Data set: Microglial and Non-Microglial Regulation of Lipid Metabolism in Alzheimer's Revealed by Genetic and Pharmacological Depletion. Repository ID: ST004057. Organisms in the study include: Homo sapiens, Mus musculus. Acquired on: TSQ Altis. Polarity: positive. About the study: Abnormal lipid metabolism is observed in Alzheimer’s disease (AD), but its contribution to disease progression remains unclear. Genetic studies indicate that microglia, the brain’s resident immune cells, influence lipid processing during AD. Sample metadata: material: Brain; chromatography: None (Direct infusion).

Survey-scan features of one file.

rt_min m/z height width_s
5.80 947.0 4.0e5 6
5.80 986.2 3.9e5 14
5.80 938.1 3.8e5 15
5.80 727.7 3.6e5 15
5.82 973.5 4.1e5 47
5.82 610.0 3.2e5 5
5.83 970.1 4.0e5 12
5.83 965.4 3.9e5 65
5.83 616.3 3.5e5 71
5.85 977.2 4.2e5 19
5.85 865.2 4.1e5 16
5.85 962.6 4.1e5 30
5.85 640.5 4.0e5 17
5.85 867.8 3.8e5 17
5.85 642.3 3.8e5 14
5.85 672.4 3.7e5 55
5.85 985.2 3.6e5 9
5.85 977.9 2.9e5 6
5.86 701.0 4.1e5 14
5.86 748.0 3.8e5 44
5.86 625.2 3.1e5 15
5.87 957.0 4.2e5 10
5.87 664.8 4.2e5 8
5.87 751.0 4.0e5 7
5.87 880.5 3.9e5 19
5.87 725.7 3.9e5 28
5.87 846.2 3.9e5 6
5.87 997.8 3.9e5 6
5.87 814.9 3.9e5 7
5.87 958.9 3.9e5 12
5.87 607.4 3.7e5 18
5.87 688.7 3.6e5 17
5.87 689.9 3.1e5 28
5.89 830.2 4.3e5 5
5.89 749.2 4.3e5 14
5.89 875.6 4.2e5 42
5.89 904.1 4.1e5 14
5.89 908.8 4.0e5 6
5.89 733.7 3.8e5 6
5.89 884.1 3.8e5 10
5.89 917.7 3.7e5 13
5.89 862.9 3.6e5 5
5.89 752.1 3.4e5 6
5.89 717.9 3.3e5 14
5.89 863.8 3.2e5 10
5.89 652.0 2.2e5 6
5.90 930.7 4.2e5 48
5.90 929.7 4.1e5 14
5.90 657.1 4.1e5 14
5.90 607.0 4.0e5 40
5.90 921.3 3.9e5 10
5.90 955.3 3.9e5 23
5.90 973.0 3.8e5 14
5.90 719.7 3.5e5 14
5.90 685.9 3.3e5 15
5.90 727.3 3.3e5 6
5.90 696.6 2.9e5 3
5.91 616.8 4.0e5 12
5.91 639.5 3.9e5 19
5.91 869.9 3.9e5 10
5.91 636.7 3.7e5 12
5.91 624.5 3.7e5 13
5.91 683.9 3.4e5 23
5.91 666.0 3.1e5 28
5.93 927.5 4.1e5 18
5.93 698.0 4.1e5 12
5.93 928.6 4.0e5 14
5.93 886.8 4.0e5 41
5.93 749.7 3.9e5 38
5.93 998.8 3.8e5 31
5.93 942.2 3.8e5 27
5.93 730.8 3.4e5 7
5.93 916.2 3.4e5 11
5.93 983.9 3.2e5 5
5.94 994.5 4.1e5 48
5.94 950.4 4.1e5 46
5.94 675.4 4.0e5 15
5.94 662.7 3.9e5 33
5.94 969.0 2.8e5 18
5.95 720.6 4.2e5 27
5.95 773.1 3.5e5 6
5.95 728.2 3.4e5 26
5.95 654.1 3.1e5 6
5.95 631.9 2.6e5 7
5.97 967.4 3.9e5 16
5.97 913.4 3.7e5 10
5.97 668.4 3.0e5 20
5.97 948.8 2.8e5 13
5.98 673.3 4.3e5 22
5.98 940.5 4.3e5 34
5.98 654.5 4.0e5 16
5.98 992.6 4.0e5 10
5.98 638.4 3.9e5 26
5.98 726.9 3.8e5 22
5.98 934.8 3.7e5 10
5.98 621.4 3.6e5 26
5.98 628.0 3.5e5 20
5.98 920.3 3.3e5 5
5.99 714.0 4.0e5 38
5.99 876.9 3.5e5 7
